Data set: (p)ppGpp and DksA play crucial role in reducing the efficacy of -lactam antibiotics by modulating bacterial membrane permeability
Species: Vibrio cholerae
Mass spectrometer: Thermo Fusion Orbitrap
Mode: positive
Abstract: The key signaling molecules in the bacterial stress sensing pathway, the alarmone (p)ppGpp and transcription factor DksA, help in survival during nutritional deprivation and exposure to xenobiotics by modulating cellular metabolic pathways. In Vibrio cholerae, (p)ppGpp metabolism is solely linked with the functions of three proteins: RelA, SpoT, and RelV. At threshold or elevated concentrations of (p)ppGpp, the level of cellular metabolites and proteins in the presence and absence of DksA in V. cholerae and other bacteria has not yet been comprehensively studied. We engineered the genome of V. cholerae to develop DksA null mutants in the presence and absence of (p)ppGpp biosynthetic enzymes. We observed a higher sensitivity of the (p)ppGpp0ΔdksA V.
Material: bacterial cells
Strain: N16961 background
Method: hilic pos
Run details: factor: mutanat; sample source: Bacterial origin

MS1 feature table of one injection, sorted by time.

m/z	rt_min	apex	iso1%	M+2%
636.416	4.49	9.5e3	-	-
781.847	4.49	9.5e3	-	-
763.875	4.49	8.1e3	-	-
992.102	4.49	6.6e3	-	-
768.307	4.49	5.7e3	-	-
207.159	4.49	5.5e3	-	-
674.406	4.49	5.3e3	-	-
263.249	4.49	5.0e3	-	-
808.692	4.49	4.9e3	-	-
402.212	4.52	4.8e4	21	-
88.076	4.52	3.3e4	-	-
752.929	4.52	2.9e4	-	-
253.116	4.52	2.8e4	-	-
83.061	4.52	1.6e4	-	-
780.811	4.52	1.5e4	-	-
634.418	4.52	8.9e3	-	-
258.170	4.52	7.8e3	-	-
564.481	4.52	6.0e3	-	-
522.597	4.52	5.6e3	-	-
299.054	4.52	5.5e3	-	-
75.100	4.52	5.1e3	-	-
444.405	4.52	4.4e3	-	-
100.076	4.52	4.3e3	-	-
289.187	4.55	6.3e4	10	-
116.891	4.55	1.6e4	-	-
213.123	4.55	1.2e4	-	-
259.165	4.55	1.2e4	-	-
620.442	4.55	1.1e4	-	-
738.528	4.55	8.1e3	-	-
548.507	4.55	6.8e3	-	-
611.185	4.55	6.0e3	-	-
556.491	4.55	5.6e3	-	-
680.398	4.55	5.3e3	-	-
170.129	4.55	4.8e3	-	-
118.094	4.55	4.6e3	-	-
298.097	4.58	2.5e4	-	-
180.102	4.58	1.9e4	-	-
241.998	4.58	1.4e4	-	-
355.824	4.58	1.2e4	-	-
184.144	4.58	9.9e3	-	-
413.783	4.58	9.6e3	-	-
427.759	4.58	8.6e3	-	-
292.220	4.58	8.5e3	-	-
503.689	4.58	8.1e3	-	-
118.065	4.58	8.1e3	-	-
373.889	4.58	6.1e3	-	-
990.105	4.58	5.3e3	-	-
708.351	4.58	5.2e3	-	-
686.201	4.58	4.8e3	-	-
760.220	4.58	4.7e3	-	-
138.055	4.58	4.6e3	-	-
226.024	4.58	4.5e3	-	-
98.060	4.58	4.5e3	-	-
260.053	4.61	4.6e4	11	-
279.894	4.61	1.7e4	-	-
536.166	4.61	1.7e4	-	-
244.079	4.61	1.3e4	-	-
429.757	4.61	1.2e4	-	-
337.853	4.61	1.1e4	-	-
205.962	4.61	8.9e3	-	-
339.850	4.61	8.9e3	-	-
263.920	4.61	8.4e3	-	-
315.931	4.61	7.4e3	-	-
359.984	4.61	7.1e3	-	-
411.785	4.61	6.5e3	-	-
722.510	4.61	6.1e3	-	-
230.158	4.61	4.9e3	-	-
353.827	4.64	1.3e4	-	-
525.281	4.64	8.2e3	-	-
281.892	4.64	8.1e3	-	-
487.715	4.64	6.4e3	-	-
192.040	4.64	5.9e3	-	-
453.168	4.64	5.7e3	-	-
553.369	4.64	5.2e3	-	-
299.957	4.64	4.8e3	-	-
221.138	4.64	4.6e3	-	-
416.615	4.64	4.3e3	-	-
133.105	4.67	4.2e4	9	-
484.556	4.67	2.5e4	-	-
472.577	4.67	1.6e4	-	-
333.986	4.67	1.3e4	-	-
528.538	4.67	1.1e4	-	-
103.054	4.67	9.0e3	-	-
526.541	4.67	9.0e3	-	-
407.918	4.67	8.5e3	-	-
136.105	4.67	6.9e3	-	-
604.468	4.67	6.4e3	-	-
335.983	4.67	5.5e3	-	-
298.726	4.67	5.4e3	-	-
532.440	4.67	5.1e3	-	-
712.346	4.67	4.8e3	-	-
752.333	4.67	4.7e3	-	-
336.691	4.70	5.4e4	-	-
334.693	4.70	3.4e4	-	-
410.623	4.70	3.0e4	-	-
486.553	4.70	2.0e4	-	-
188.071	4.70	1.9e4	-	-
408.626	4.70	1.5e4	-	-
488.551	4.70	1.4e4	-	-
558.489	4.70	1.4e4	-	-
562.483	4.70	1.3e4	-	-
618.444	4.70	1.3e4	-	-
694.374	4.70	1.1e4	-	-
678.400	4.70	1.0e4	-	-
482.559	4.70	1.0e4	-	-
602.471	4.70	9.2e3	-	-
710.349	4.70	8.5e3	-	-
530.535	4.70	8.0e3	-	-
511.575	4.70	7.8e3	-	-
423.666	4.70	7.7e3	-	-
696.372	4.70	7.5e3	-	-
318.012	4.70	7.0e3	-	-
690.380	4.70	6.6e3	-	-
483.848	4.70	5.4e3	-	-
622.439	4.70	5.3e3	-	-
346.223	4.70	5.0e3	-	-
89.060	4.70	4.5e3	-	-
205.097	4.73	4.4e4	15	-
396.647	4.73	2.5e4	-	-
544.512	4.73	1.8e4	-	-
542.514	4.73	1.6e4	-	-
454.605	4.73	1.5e4	-	-
560.486	4.73	1.4e4	-	-
208.014	4.73	1.3e4	-	-
721.507	4.73	1.3e4	-	-
546.509	4.73	1.3e4	-	-
692.377	4.73	1.1e4	-	-
166.123	4.73	1.0e4	-	-
450.611	4.73	7.3e3	-	-
632.421	4.73	6.6e3	-	-
768.307	4.73	6.5e3	-	-
974.131	4.73	6.5e3	-	-
976.128	4.73	5.4e3	-	-
638.413	4.73	5.0e3	-	-
978.126	4.73	4.8e3	-	-
706.354	4.73	4.6e3	-	-
616.447	4.76	1.2e4	-	-
688.491	4.76	1.0e4	-	-
676.403	4.76	6.2e3	-	-
203.184	4.76	6.1e3	-	-
233.150	4.76	6.0e3	-	-
372.658	4.76	5.2e3	-	-
273.167	4.76	5.2e3	-	-
273.803	4.76	5.1e3	-	-
162.076	4.79	4.9e4	-	-
754.926	4.79	2.6e4	-	-
159.092	4.79	2.1e4	-	-
323.039	4.79	1.8e4	-	-
285.083	4.79	1.5e4	-	-
144.066	4.79	1.1e4	-	-
153.041	4.79	8.0e3	-	-
360.995	4.79	5.2e3	-	-
296.729	4.79	5.1e3	-	-
269.211	4.79	4.8e3	-	-
217.118	4.82	1.4e4	-	-
243.060	4.82	9.7e3	-	-
255.074	4.82	8.4e3	-	-
751.673	4.82	7.7e3	-	-
760.917	4.82	6.9e3	-	-
157.076	4.82	5.8e3	-	-
323.052	4.85	1.6e4	-	-
547.847	4.85	1.2e4	-	-
531.873	4.85	9.0e3	-	-
275.171	4.85	8.8e3	-	-
690.507	4.85	8.3e3	-	-
280.162	4.85	7.2e3	-	-
362.009	4.85	6.1e3	-	-
827.603	4.85	5.8e3	-	-
994.099	4.85	5.1e3	-	-
366.892	4.85	5.0e3	-	-
167.118	4.85	4.5e3	-	-
395.987	4.88	5.5e4	12	47
433.943	4.88	3.9e4	-	-
543.853	4.88	2.1e4	-	-
605.147	4.88	2.1e4	-	-
285.096	4.88	2.0e4	-	-
527.879	4.88	1.7e4	-	-
471.917	4.88	1.2e4	-	-
417.969	4.88	1.1e4	-	-
769.645	4.88	9.1e3	-	-
423.006	4.88	8.7e3	-	-
382.011	4.88	8.4e3	-	-
320.039	4.88	8.1e3	-	-
829.600	4.88	7.3e3	-	-
616.407	4.88	7.2e3	-	-
153.054	4.88	6.5e3	-	-
272.099	4.88	6.3e3	-	-
266.753	4.88	5.8e3	-	-
444.989	4.88	5.4e3	-	-
619.782	4.91	1.6e4	-	-
282.083	4.91	1.4e4	-	-
677.741	4.91	1.3e4	-	-
621.780	4.91	1.2e4	-	-
617.785	4.91	1.1e4	-	-
601.811	4.91	1.1e4	-	-
679.739	4.91	1.0e4	-	-
695.713	4.91	9.8e3	-	-
288.094	4.91	9.1e3	-	-
675.744	4.91	8.6e3	-	-
753.671	4.91	7.4e3	-	-
156.052	4.91	6.8e3	-	-
755.009	4.91	6.4e3	-	-
178.123	4.91	6.3e3	-	-
169.037	4.91	6.2e3	-	-
511.905	4.91	5.7e3	-	-
513.902	4.91	5.6e3	-	-
697.710	4.91	5.4e3	-	-
587.834	4.91	5.3e3	-	-
681.735	4.91	5.2e3	-	-
767.647	4.91	4.9e3	-	-
360.011	4.94	4.4e4	-	-
545.850	4.94	2.9e4	-	-
380.013	4.94	2.8e4	-	-
529.876	4.94	2.2e4	-	-
342.152	4.94	2.2e4	-	-
435.941	4.94	2.1e4	-	-
375.262	4.94	2.0e4	-	-
242.284	4.94	1.9e4	23	-
142.134	4.94	1.5e4	-	-
567.191	4.94	1.4e4	-	-
603.809	4.94	1.4e4	-	-
469.920	4.94	1.2e4	-	-
460.962	4.94	1.2e4	-	-
283.091	4.94	1.2e4	-	-
693.715	4.94	1.1e4	-	-
337.314	4.94	9.8e3	-	-
453.946	4.94	9.7e3	-	-
300.094	4.94	9.1e3	-	-
100.112	4.94	8.7e3	-	-
605.806	4.94	8.7e3	-	-
643.103	4.94	7.3e3	-	-
753.012	4.94	7.1e3	-	-
679.079	4.94	7.1e3	-	-
691.718	4.94	7.0e3	-	-
256.264	4.94	6.8e3	-	-
661.767	4.94	6.6e3	-	-
755.668	4.94	6.0e3	-	-
219.027	4.94	6.0e3	-	-
825.606	4.94	5.6e3	-	-
130.159	4.97	2.0e4	-	-
615.404	4.97	1.6e4	-	-
344.037	4.97	1.2e4	-	-
507.876	4.97	7.4e3	-	-
509.873	4.97	5.9e3	-	-
182.032	4.97	5.4e3	-	-
189.087	5.00	3.7e4	-	-
239.139	5.00	2.1e4	-	-
211.069	5.00	1.7e4	-	-
797.746	5.00	6.6e3	-	-
759.222	5.00	5.0e3	-	-
257.248	5.00	5.0e3	-	-
98.060	5.00	4.4e3	-	-
175.090	5.03	1.0e4	-	-
572.614	5.03	7.6e3	-	-
434.313	5.06	6.6e4	-	-
274.274	5.06	4.2e4	-	-
332.331	5.06	3.8e4	-	-
297.058	5.06	2.1e4	-	-
366.790	5.06	2.0e4	-	-
234.900	5.06	1.6e4	-	-
146.118	5.06	1.2e4	-	-
203.139	5.06	1.1e4	-	-
184.133	5.06	9.9e3	-	-
514.655	5.06	8.6e3	-	-
290.269	5.06	8.6e3	-	-
424.749	5.06	8.0e3	-	-
442.720	5.06	7.4e3	-	-
664.518	5.06	7.4e3	-	-
701.410	5.06	7.1e3	-	-
682.488	5.06	5.7e3	-	-
556.275	5.06	5.6e3	-	-
131.082	5.06	5.6e3	-	-
356.352	5.06	5.4e3	-	-
604.562	5.06	5.3e3	-	-
178.972	5.09	5.9e4	-	-
306.834	5.09	5.0e4	-	-
268.878	5.09	5.0e4	-	-
216.928	5.09	5.0e4	-	-
290.860	5.09	4.4e4	-	-
196.944	5.09	2.9e4	-	-
198.007	5.09	2.9e4	-	-
388.884	5.09	2.8e4	-	-
350.928	5.09	2.8e4	-	-
382.764	5.09	2.7e4	-	-
308.832	5.09	2.6e4	-	-
364.793	5.09	2.6e4	-	-
252.904	5.09	2.6e4	-	-
380.767	5.09	2.5e4	-	-
334.954	5.09	2.4e4	-	-
292.858	5.09	2.2e4	-	-
270.876	5.09	2.2e4	-	-
372.910	5.09	2.1e4	-	-
312.963	5.09	1.9e4	-	-
117.139	5.09	1.6e4	-	-
410.866	5.09	1.4e4	-	-
440.723	5.09	1.4e4	-	-
456.697	5.09	1.4e4	-	-
454.699	5.09	1.3e4	-	-
274.886	5.09	1.3e4	-	-
328.834	5.09	1.1e4	-	-
446.843	5.09	1.1e4	-	-
462.817	5.09	1.1e4	-	-
590.585	5.09	1.1e4	-	-
348.819	5.09	1.1e4	-	-
708.594	5.09	1.0e4	-	-
438.725	5.09	1.0e4	-	-
500.773	5.09	9.7e3	-	-
384.762	5.09	9.6e3	-	-
394.892	5.09	9.5e3	-	-
484.799	5.09	9.4e3	-	-
560.729	5.09	9.3e3	-	-
839.289	5.09	9.1e3	-	-
254.901	5.09	9.0e3	-	-
326.837	5.09	8.9e3	-	-
538.747	5.09	8.5e3	-	-
558.731	5.09	8.5e3	-	-
458.694	5.09	8.3e3	-	-
218.926	5.09	7.9e3	-	-
536.750	5.09	7.0e3	-	-
350.816	5.09	7.0e3	-	-
530.629	5.09	6.9e3	-	-
310.830	5.09	6.8e3	-	-
223.083	5.09	6.7e3	-	-
516.653	5.09	6.7e3	-	-
226.180	5.09	6.7e3	-	-
230.913	5.09	6.5e3	-	-
606.560	5.09	6.2e3	-	-
586.591	5.09	5.5e3	-	-
254.958	5.09	4.9e3	-	-
451.173	5.09	4.5e3	-	-
375.262	5.11	5.4e4	34	-
113.107	5.11	3.5e4	-	-
749.516	5.11	2.4e4	-	-
297.217	5.11	1.3e4	-	-
314.207	5.11	1.1e4	-	-
588.588	5.11	9.9e3	-	-
200.954	5.11	8.9e3	-	-
368.788	5.11	8.0e3	-	-
187.108	5.11	7.3e3	-	-
418.732	5.11	7.2e3	-	-
868.522	5.14	7.8e3	-	-
192.175	5.14	7.3e3	-	-
107.070	5.14	7.2e3	-	-
394.347	5.14	5.6e3	-	-
186.160	5.17	5.1e4	-	-
342.087	5.17	3.3e4	-	-
81.053	5.17	9.7e3	-	-
802.776	5.17	9.1e3	-	-
134.118	5.17	8.1e3	-	-
834.649	5.17	7.2e3	-	-
730.002	5.17	6.7e3	-	-
289.237	5.17	5.8e3	-	-
892.410	5.17	5.8e3	-	-
904.389	5.17	5.7e3	-	-
182.058	5.20	5.4e4	-	-
202.155	5.20	4.7e4	12	-
292.994	5.20	2.9e4	-	-
166.086	5.20	2.7e4	-	-
115.087	5.20	1.6e4	-	-
366.926	5.20	1.4e4	-	-
859.573	5.20	1.3e4	-	-
277.020	5.20	1.1e4	-	-
350.952	5.20	1.0e4	-	-
368.924	5.20	8.1e3	-	-
903.429	5.20	7.9e3	-	-
878.505	5.20	7.2e3	-	-
442.856	5.20	7.2e3	-	-
869.484	5.20	6.7e3	-	-
929.313	5.20	6.4e3	-	-
927.316	5.20	6.3e3	-	-
883.460	5.20	6.2e3	-	-
203.184	5.20	5.6e3	-	-
538.163	5.20	5.6e3	-	-
292.212	5.20	5.2e3	-	-
806.695	5.20	5.0e3	-	-
272.247	5.23	1.5e4	-	-
189.890	5.23	1.4e4	-	-
372.658	5.23	9.3e3	-	-
823.706	5.23	8.5e3	-	-
850.551	5.23	7.2e3	-	-
440.859	5.23	6.9e3	-	-
827.625	5.23	6.2e3	-	-
829.622	5.23	5.9e3	-	-
828.661	5.23	5.7e3	-	-
159.113	5.26	4.7e4	-	-
141.102	5.26	3.4e4	-	-
140.068	5.26	2.3e4	-	-
260.161	5.26	1.7e4	-	-
481.400	5.26	1.6e4	44	-
158.040	5.26	1.5e4	-	-
119.083	5.26	6.9e3	-	-
848.554	5.26	6.2e3	-	-
846.557	5.26	6.1e3	-	-
356.685	5.26	6.0e3	-	-
152.107	5.26	5.2e3	-	-
257.248	5.26	5.1e3	-	-
219.134	5.29	3.4e4	-	-
133.032	5.29	3.4e4	-	-
102.037	5.29	1.7e4	-	-
452.608	5.29	1.3e4	-	-
